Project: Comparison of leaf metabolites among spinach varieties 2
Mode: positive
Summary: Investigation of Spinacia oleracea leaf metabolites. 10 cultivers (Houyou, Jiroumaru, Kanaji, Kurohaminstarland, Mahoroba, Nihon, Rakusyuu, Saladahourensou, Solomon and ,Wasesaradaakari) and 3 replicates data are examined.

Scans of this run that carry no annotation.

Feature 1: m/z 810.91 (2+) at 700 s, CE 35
strong (>30%): 736.60 680.13
medium (5-30%): 788.09 1164.53 1165.52 737.45 665.83 722.37 1221.55 723.08 793.12 1065.45 666.69 727.82 1222.57
weak (<5%): 801.64 994.45

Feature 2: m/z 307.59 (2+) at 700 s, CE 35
strong (>30%): 130.04 355.09 298.69 484.18 275.69
medium (5-30%): 269.57 242.62 538.19 409.12 356.14 485.09 299.78 381.14 270.32 243.26
weak (<5%): 131.14 357.06

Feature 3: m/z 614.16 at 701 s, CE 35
strong (>30%): 484.13 355.10
medium (5-30%): 595.17 485.20 356.14 466.18
weak (<5%): 409.13 596.16

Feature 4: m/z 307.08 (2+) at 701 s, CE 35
strong (>30%): 355.08 130.00 298.57 484.10 275.69 269.57 242.75
medium (5-30%): 538.28 356.17 485.17 299.23 409.19 381.19 270.20
weak (<5%): 466.15

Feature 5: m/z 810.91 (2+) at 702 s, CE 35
strong (>30%): 736.58 680.12
medium (5-30%): 1164.53 722.57 666.08 787.88 788.61 1165.53 1221.57 793.12 1065.48 737.45 801.71 727.79
weak (<5%): 1222.59 794.03 680.98 994.50

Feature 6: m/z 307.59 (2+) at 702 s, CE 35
strong (>30%): 130.15 355.20 298.56 275.66 484.12 269.77 242.77
medium (5-30%): 299.39 538.12 356.15 357.13 381.15 409.23 485.18 131.11

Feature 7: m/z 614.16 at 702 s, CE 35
strong (>30%): 484.11 355.14 485.14
medium (5-30%): 356.09 595.22 596.22 466.11

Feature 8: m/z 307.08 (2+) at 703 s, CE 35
strong (>30%): 355.11 130.15 298.61 484.13 275.62 269.61 242.72
medium (5-30%): 409.15 538.12 299.27 380.98 485.23 356.15 270.27
weak (<5%): 276.24 131.15

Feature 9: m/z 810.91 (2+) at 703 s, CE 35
strong (>30%): 736.57 680.07
medium (5-30%): 1164.53 787.84 737.44 665.90 788.61 1165.58 793.16 1221.55 722.40 1065.46 666.51 727.65 723.09
weak (<5%): 1222.57 680.91

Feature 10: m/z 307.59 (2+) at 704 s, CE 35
strong (>30%): 355.12 130.05 298.69 484.05 275.73 269.55 242.74
medium (5-30%): 538.15 270.27 409.21 356.15 485.14 357.14 299.75 381.14
weak (<5%): 276.73 131.09 260.96

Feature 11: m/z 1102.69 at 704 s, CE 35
strong (>30%): 665.20 666.35 648.39 1084.57 1044.54
medium (5-30%): 647.23 486.29 485.48 892.50 971.62 893.49 607.41 339.32 1083.57 608.43 504.34 1043.69 891.50 536.27 1073.98
weak (<5%): 860.33 989.55 340.38

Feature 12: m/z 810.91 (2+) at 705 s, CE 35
strong (>30%): 736.61 680.07
medium (5-30%): 1164.57 722.68 787.93 1165.59 788.61 793.29 1065.51 737.45 666.43 665.81 1221.56
weak (<5%): 680.99 1222.67

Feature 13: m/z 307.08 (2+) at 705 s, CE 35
strong (>30%): 355.16 130.04 298.60 484.09 275.71 242.60 269.61
medium (5-30%): 299.29 538.18 356.10 409.21 485.14 243.22

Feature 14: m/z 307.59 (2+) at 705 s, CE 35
strong (>30%): 130.05 355.13 298.71 275.74 484.13 269.73
medium (5-30%): 242.57 356.22 409.08 538.12 243.21 485.12 381.12 299.84 539.11
weak (<5%): 486.18 131.12

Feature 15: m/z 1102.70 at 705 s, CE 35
strong (>30%): 665.26 666.28 1084.60 647.25
medium (5-30%): 648.32 485.32 1044.44 486.27 892.51 608.37 893.51 339.33 891.65 1083.48 971.70 989.42 391.35 487.28 607.35 505.37 1043.28
weak (<5%): 874.54 598.20 514.38 392.28 536.45 637.28 340.24

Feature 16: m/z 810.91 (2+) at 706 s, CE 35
strong (>30%): 736.44 680.10 737.08
medium (5-30%): 1164.55 788.46 666.06 722.67 787.85 1221.65 1165.50 793.32 1065.50 1222.56
weak (<5%): 681.03 727.69

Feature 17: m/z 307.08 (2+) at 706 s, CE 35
strong (>30%): 355.13 130.14 298.59 484.11 275.63 269.61 242.64
medium (5-30%): 538.13 409.24 299.24 356.23 381.13 243.26 485.11 276.26

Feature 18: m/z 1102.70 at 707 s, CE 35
strong (>30%): 666.36 665.22 1084.64
medium (5-30%): 485.38 648.43 647.30 1044.49 486.33 339.31 608.41 892.36 1043.75 487.41 989.40 875.47 391.17 607.43 745.64 971.57 1083.52
weak (<5%): 893.34 835.34 340.25 638.32

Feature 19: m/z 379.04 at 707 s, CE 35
strong (>30%): 311.03
medium (5-30%): 310.08

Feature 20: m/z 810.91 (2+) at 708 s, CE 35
strong (>30%): 737.02 736.31 680.49 679.81 788.09
medium (5-30%): 1164.51 722.58 666.09 793.27 1165.63 1065.45 1221.56 994.44 801.83 1222.66 1066.51 789.05 728.22 793.99
weak (<5%): 723.46 727.54 456.23 995.42

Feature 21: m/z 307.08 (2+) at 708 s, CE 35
strong (>30%): 298.70 130.05 355.13 484.13 275.72 242.69
medium (5-30%): 269.63 538.09 409.07 356.17 485.17 381.03

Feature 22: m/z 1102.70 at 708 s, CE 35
strong (>30%): 666.34 665.29 1084.66 648.28
medium (5-30%): 1044.44 647.29 486.27 485.31 1083.73 892.64 608.41 971.40 607.32 504.40 893.48 1074.55 487.22 891.88 339.27 536.11
weak (<5%): 874.58 514.31 835.39

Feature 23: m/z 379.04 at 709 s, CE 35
strong (>30%): 310.99 310.01

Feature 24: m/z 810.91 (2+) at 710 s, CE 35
strong (>30%): 736.37 737.14 680.07 788.13
medium (5-30%): 666.05 1164.51 722.65 1165.59 1065.53 793.36 680.94 801.77 1221.56 1066.47 727.98 995.53 789.03 994.36 1222.66
weak (<5%): 723.55 538.16

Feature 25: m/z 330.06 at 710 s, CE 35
strong (>30%): 136.05

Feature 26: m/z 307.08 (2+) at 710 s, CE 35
strong (>30%): 355.09 130.09 298.58 484.09 275.53 269.72
medium (5-30%): 242.69 299.24 538.24 409.18 485.06 356.22 276.18 381.15
weak (<5%): 260.61

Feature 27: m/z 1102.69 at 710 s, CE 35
strong (>30%): 666.35 665.24 1084.67 648.34
medium (5-30%): 1044.44 647.31 485.30 486.28 892.40 893.50 339.16 608.38 487.32 1043.59 607.32 1074.63 1083.60
weak (<5%): 633.35 971.63 599.49

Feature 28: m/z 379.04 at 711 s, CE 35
strong (>30%): 311.01 310.14

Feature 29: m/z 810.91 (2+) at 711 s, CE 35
strong (>30%): 736.59 680.07
medium (5-30%): 1164.46 788.13 666.13 722.66 1165.55 737.43 1065.44 1221.55 793.28
weak (<5%): 1222.62 680.97 1066.50

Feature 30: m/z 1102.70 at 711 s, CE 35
strong (>30%): 666.30 665.29 1084.60
medium (5-30%): 1044.58 648.27 647.39 485.35 486.29 892.32 607.28 893.41 608.39 487.31 989.18 339.24 504.51 632.55 1083.80 1043.87 340.42 834.55 357.22 971.79
weak (<5%): 1074.73 971.17 620.40 372.30 391.28

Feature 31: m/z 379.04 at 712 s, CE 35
strong (>30%): 311.03 310.12

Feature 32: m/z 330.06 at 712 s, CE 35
strong (>30%): 136.14

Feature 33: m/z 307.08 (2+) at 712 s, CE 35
strong (>30%): 355.13 130.06 298.59 484.11 275.70 242.72 269.62
medium (5-30%): 538.18 409.15 299.29 356.23 485.22 270.28
weak (<5%): 381.11 289.94

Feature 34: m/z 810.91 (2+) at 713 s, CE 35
strong (>30%): 736.61 680.10
medium (5-30%): 1164.51 722.64 787.83 1165.50 788.51 737.43 1065.52 665.89 1221.55 793.66
weak (<5%): 666.52 680.94 801.64

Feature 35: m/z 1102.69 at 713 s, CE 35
strong (>30%): 665.28 666.30 1084.65 647.36
medium (5-30%): 648.31 1044.48 486.31 485.30 1083.78 892.49 607.36 608.32 339.31 1043.44 891.50 633.45 504.32 536.33
weak (<5%): 834.63 619.42 860.56 893.29

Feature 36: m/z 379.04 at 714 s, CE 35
strong (>30%): 311.01
medium (5-30%): 310.00

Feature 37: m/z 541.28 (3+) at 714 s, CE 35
strong (>30%): 736.90
medium (5-30%): 509.95 491.46 526.08

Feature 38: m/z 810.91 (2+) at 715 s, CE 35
strong (>30%): 737.01 736.28 680.09 788.06
medium (5-30%): 1164.55 722.60 666.10 1165.60 1221.56 1065.46 793.21 727.79 794.01 801.67 681.06 1222.50 994.40 1066.52
weak (<5%): 456.30 788.93

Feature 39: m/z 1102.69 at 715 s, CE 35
strong (>30%): 665.31 666.39 1084.63 647.36
medium (5-30%): 1044.55 648.37 485.19 1083.58 486.31 607.24 1043.44 892.48 608.30 339.29 632.41 971.60 893.42 891.71 487.34 1074.54
weak (<5%): 970.55 989.50 834.46 536.01

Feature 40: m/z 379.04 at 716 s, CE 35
strong (>30%): 310.97 309.96

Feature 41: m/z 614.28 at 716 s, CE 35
strong (>30%): 485.21 356.12 596.30 355.13
medium (5-30%): 591.31 525.41 467.16 401.32 540.31 547.38 448.32 558.58 415.39 483.11 452.50 400.51 451.23 453.66 399.24 473.58 539.31 307.21 502.09 367.13 601.30
weak (<5%): 263.41 422.38 194.98

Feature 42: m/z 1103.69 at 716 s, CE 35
strong (>30%): 666.30 667.31 665.29 1085.76 1045.46
medium (5-30%): 486.44 485.26 893.40 649.51 648.40 972.55 608.34 1084.98 647.55 1044.41 487.26 894.28 989.80 876.51 609.27 488.22 515.35 1075.77 892.13 834.91 391.33
weak (<5%): 633.54

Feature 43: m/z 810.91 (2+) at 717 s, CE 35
strong (>30%): 736.61 680.01
medium (5-30%): 666.12 788.13 1164.55 722.44 1165.51 737.49 1065.54 793.15 727.70 680.92 1222.47 801.76 1066.44 1221.48
weak (<5%): 994.48

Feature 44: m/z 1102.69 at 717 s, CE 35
strong (>30%): 666.32 665.25 1084.74 648.46
medium (5-30%): 647.43 1044.49 486.37 485.46 892.38 607.24 608.32 971.54 893.34 1074.73 514.44 1083.99 989.40 339.12 1043.70
weak (<5%): 487.41

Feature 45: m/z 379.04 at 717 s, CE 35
strong (>30%): 311.04 310.10

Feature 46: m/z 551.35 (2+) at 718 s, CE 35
strong (>30%): 778.28 988.51 324.28 859.35 989.54 494.76 438.17
medium (5-30%): 860.50 632.48 665.31 210.27 389.67 485.49 760.43 779.20 617.31 437.25 185.04 649.26 970.63 500.09 542.37 438.87 242.95 633.52
weak (<5%): 541.39 436.13

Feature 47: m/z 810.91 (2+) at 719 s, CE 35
strong (>30%): 736.57 680.10
medium (5-30%): 1164.54 666.15 1165.54 787.89 737.50 722.40 1065.50 788.58 723.14 793.19 1221.63 681.02 727.51
weak (<5%): 994.47 1222.67 794.09 801.69

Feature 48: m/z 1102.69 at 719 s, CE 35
strong (>30%): 665.28 666.26
medium (5-30%): 1084.61 647.30 485.30 648.46 1044.55 1083.58 486.34 1043.45 892.38 607.37 891.49 339.20 970.58 608.47 893.36

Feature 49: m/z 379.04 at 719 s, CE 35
strong (>30%): 310.99 310.01

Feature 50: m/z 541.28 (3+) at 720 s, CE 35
strong (>30%): 736.81 737.51
medium (5-30%): 491.71 509.76 526.02 498.24 680.41

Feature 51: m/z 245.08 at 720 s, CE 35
strong (>30%): 113.04
